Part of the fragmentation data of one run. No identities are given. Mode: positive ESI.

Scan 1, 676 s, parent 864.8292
563.5369 | 35; 565.5529 | 100; 577.5204 | 18; 579.5297 | 6; 591.5682 | 100;
605.5494 | 7; 847.8095 | 21; 864.8298 | 88

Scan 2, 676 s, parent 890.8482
575.4935 | 4; 589.5544 | 22; 591.5671 | 89; 593.5844 | 26; 603.5316 | 12;
605.5486 | 4; 617.5843 | 31; 619.5987 | 5; 873.8243 | 11; 890.8435 | 100

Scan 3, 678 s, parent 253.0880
59.0635 | 38; 116.9685 | 59; 134.9789 | 6; 195.0360 | 100; 253.0873 | 11

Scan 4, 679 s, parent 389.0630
116.9685 | 27; 195.0361 | 100; 371.0535 | 20; 389.0654 | 7

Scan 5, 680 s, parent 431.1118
116.9679 | 14; 195.0361 | 59; 237.0828 | 100; 431.1122 | 7

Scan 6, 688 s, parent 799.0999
217.0175 | 49; 411.0451 | 100; 587.0628 | 4; 605.0737 | 31; 799.1017 | 17

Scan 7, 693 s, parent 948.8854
369.3530 | 7; 535.4760 | 3; 549.4861 | 4; 563.5085 | 1; 577.5195 | 5;
647.6010 | 3; 649.5961 | 24; 650.5817 | 2; 651.6070 | 15; 661.6158 | 2;
663.6301 | 4; 675.6045 | 2; 675.6297 | 8; 677.6426 | 14; 678.6177 | 2;
689.6469 | 5; 691.6616 | 2; 948.8865 | 100

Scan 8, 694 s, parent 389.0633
116.9685 | 26; 195.0365 | 100; 371.0551 | 20; 389.0663 | 6

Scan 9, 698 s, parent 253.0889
59.0634 | 45; 116.9685 | 70; 134.9789 | 6; 195.0364 | 100; 253.0902 | 11

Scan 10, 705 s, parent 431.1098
116.9683 | 15; 195.0360 | 63; 237.0832 | 100; 431.1115 | 9

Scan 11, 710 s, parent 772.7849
97.1018 | 3; 184.0738 | 16; 279.2325 | 3; 384.2377 | 4; 475.5231 | 37;
492.5432 | 9; 571.6082 | 8; 755.7617 | 75; 772.7877 | 100

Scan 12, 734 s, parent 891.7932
59.0628 | 3; 195.0334 | 2; 578.5323 | 2; 591.5475 | 4; 592.5250 | 1;
592.5432 | 4; 604.5252 | 3; 620.5646 | 2; 806.5709 | 5; 809.5811 | 10;
809.6071 | 3; 809.6415 | 3; 833.5711 | 2; 891.8054 | 100

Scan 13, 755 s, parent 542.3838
101.0609 | 10; 195.0353 | 6; 217.1409 | 8; 225.0059 | 9; 235.0311 | 5;
243.0150 | 4; 253.0425 | 6; 348.1328 | 6; 378.1875 | 4; 422.1812 | 5;
457.3333 | 5; 480.1343 | 4; 507.3292 | 32; 507.4184 | 4; 524.3817 | 4;
525.3361 | 5; 525.3636 | 27; 542.3860 | 100

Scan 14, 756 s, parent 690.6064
369.3509 | 100; 690.6160 | 29

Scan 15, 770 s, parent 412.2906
59.0521 | 4; 87.0463 | 6; 195.0351 | 11; 196.0390 | 6; 217.0181 | 98;
218.0208 | 100; 232.9827 | 16; 250.9936 | 5; 293.0029 | 14; 310.9795 | 8;
352.0423 | 12; 367.2699 | 4; 371.1614 | 6; 395.2640 | 34

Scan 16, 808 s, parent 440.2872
59.0511 | 7; 87.0449 | 14; 101.0585 | 9; 115.0749 | 12; 180.9823 | 5;
195.0335 | 6; 203.1273 | 4; 231.1598 | 9; 289.2000 | 6; 347.2447 | 5;
380.1688 | 6; 382.2202 | 11; 405.2712 | 8; 423.2568 | 24; 423.2890 | 4;
423.3322 | 7; 423.3815 | 4; 440.2850 | 100

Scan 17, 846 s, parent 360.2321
85.0304 | 7; 105.0341 | 19; 127.0391 | 11; 145.0499 | 17; 163.0752 | 100;
217.0189 | 6; 240.0018 | 5; 318.9653 | 5; 324.2173 | 14; 325.1139 | 14;
325.2168 | 5; 342.2249 | 9; 343.1010 | 12; 343.1531 | 19; 360.2365 | 26

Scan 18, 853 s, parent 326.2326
59.0520 | 16; 79.0561 | 5; 93.0714 | 5; 117.0910 | 11; 121.1013 | 4;
175.1344 | 9; 195.0366 | 7; 215.1783 | 6; 233.1899 | 12; 240.1607 | 9;
251.2004 | 21; 265.9898 | 4; 280.2248 | 9; 291.2013 | 7; 308.2234 | 19;
309.2278 | 100; 326.2320 | 96

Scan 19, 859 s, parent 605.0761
217.0171 | 100; 411.0460 | 85; 605.0693 | 11

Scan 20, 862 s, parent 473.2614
59.0628 | 14; 116.9684 | 19; 195.0361 | 97; 237.0825 | 100; 279.0928 | 22;
388.2132 | 4; 473.2636 | 83

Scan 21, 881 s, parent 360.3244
85.0294 | 4; 105.0346 | 12; 127.0392 | 7; 145.0504 | 10; 163.0750 | 70;
217.0171 | 4; 249.1853 | 4; 318.9690 | 5; 324.2173 | 13; 325.1120 | 9;
342.2267 | 9; 343.1021 | 6; 343.1545 | 11; 360.3232 | 100

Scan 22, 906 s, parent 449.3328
59.0632 | 100; 116.9697 | 11; 195.0346 | 45; 196.0380 | 7; 197.0428 | 10;
217.0142 | 8; 232.9899 | 16; 238.9986 | 8; 254.0909 | 5; 254.9760 | 15;
255.0617 | 8; 255.1050 | 30; 255.1876 | 7; 321.0052 | 5; 368.3358 | 6;
388.9578 | 4; 388.9968 | 4; 391.0705 | 11

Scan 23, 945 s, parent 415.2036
59.0621 | 2; 116.9673 | 2; 119.0857 | 21; 195.0347 | 7; 217.0164 | 5;
221.0856 | 5; 221.1125 | 2; 232.9856 | 4; 295.0047 | 5; 295.1934 | 5;
310.9205 | 2; 332.9619 | 6; 354.9350 | 3; 355.1545 | 2; 355.2157 | 2;
357.1452 | 3; 397.3161 | 2; 415.2092 | 100

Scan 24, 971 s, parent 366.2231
101.0597 | 3; 116.9666 | 1; 149.0222 | 2; 195.0359 | 5; 220.9748 | 2;
237.0848 | 1; 263.0182 | 2; 279.1016 | 2; 306.0159 | 2; 313.1847 | 1;
331.1811 | 1; 331.2610 | 3; 348.2143 | 7; 349.1439 | 1; 349.1893 | 1;
349.2190 | 2; 349.2800 | 7; 366.2249 | 100

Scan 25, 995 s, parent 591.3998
59.0630 | 8; 195.0367 | 12; 217.0181 | 5; 237.0840 | 5; 324.9147 | 5;
397.2722 | 5; 427.0145 | 37; 445.0207 | 14; 448.9921 | 23; 470.9789 | 8;
472.9534 | 6; 487.0591 | 4; 530.9943 | 29; 531.1259 | 4; 531.1821 | 6;
531.2186 | 12; 533.3502 | 100; 591.3956 | 63

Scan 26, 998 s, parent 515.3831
59.0637 | 11; 100.1126 | 3; 116.9710 | 4; 195.0346 | 27; 217.0194 | 12;
237.0843 | 26; 238.9997 | 44; 239.0909 | 5; 321.2376 | 4; 345.0659 | 4;
454.9734 | 3; 455.0097 | 76; 455.1006 | 5; 455.2167 | 11; 455.2419 | 5;
457.1155 | 5; 498.4609 | 11; 515.3833 | 100

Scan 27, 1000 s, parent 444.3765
59.0630 | 82; 185.1253 | 10; 250.1724 | 30; 250.1872 | 12; 302.2015 | 9;
324.2294 | 8; 347.3104 | 13; 362.1812 | 11; 384.2039 | 28; 384.2166 | 6;
409.3653 | 12; 426.2150 | 9; 426.3126 | 11; 427.2820 | 9; 427.3054 | 5;
427.3215 | 8; 427.3686 | 41; 444.3768 | 100

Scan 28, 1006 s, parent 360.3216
85.0300 | 5; 105.0340 | 18; 127.0392 | 8; 145.0487 | 10; 163.0754 | 76;
217.0191 | 3; 249.1838 | 4; 300.0153 | 4; 318.9677 | 3; 324.2151 | 14;
325.1129 | 11; 342.2285 | 7; 343.1101 | 5; 343.1562 | 12; 343.2243 | 4;
360.3236 | 100

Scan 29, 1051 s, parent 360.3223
85.0298 | 8; 105.0350 | 18; 127.0398 | 11; 145.0491 | 15; 163.0757 | 80;
217.0205 | 6; 240.1603 | 4; 249.1856 | 5; 300.1332 | 4; 306.2098 | 7;
318.9642 | 6; 324.2160 | 12; 325.1148 | 11; 342.2306 | 8; 343.1076 | 5;
343.1573 | 15; 343.2288 | 4; 360.3253 | 100

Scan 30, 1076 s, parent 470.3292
59.0530 | 3; 87.0454 | 11; 117.0907 | 3; 142.0456 | 4; 175.1366 | 5;
195.0314 | 3; 203.1288 | 3; 261.1641 | 2; 453.3061 | 35; 470.3320 | 100

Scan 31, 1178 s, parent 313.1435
59.0630 | 8; 65.0441 | 6; 91.0556 | 86; 118.0853 | 9; 119.0874 | 12;
149.0244 | 100; 196.0408 | 5; 205.0881 | 27; 296.1945 | 6; 296.2383 | 6;
313.1440 | 39

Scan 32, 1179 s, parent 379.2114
149.0242 | 16; 172.9409 | 13; 196.9422 | 9; 198.9588 | 6; 214.9527 | 100;
232.9644 | 17; 251.1984 | 9; 256.9619 | 20; 257.0018 | 12; 258.9573 | 29;
274.9770 | 6; 275.0116 | 10; 276.9743 | 9; 318.9619 | 11; 318.9997 | 9;
326.2311 | 33; 344.2456 | 6; 362.2548 | 39

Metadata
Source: Homo sapiens
Study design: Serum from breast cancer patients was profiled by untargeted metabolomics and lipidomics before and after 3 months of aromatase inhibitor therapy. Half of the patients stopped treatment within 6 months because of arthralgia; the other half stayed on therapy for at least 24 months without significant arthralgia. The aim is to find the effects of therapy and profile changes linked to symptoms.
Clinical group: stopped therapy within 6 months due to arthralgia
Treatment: aromatase inhibitor therapy
Method: positive mode
Time: 3 months
Material: serum
Title: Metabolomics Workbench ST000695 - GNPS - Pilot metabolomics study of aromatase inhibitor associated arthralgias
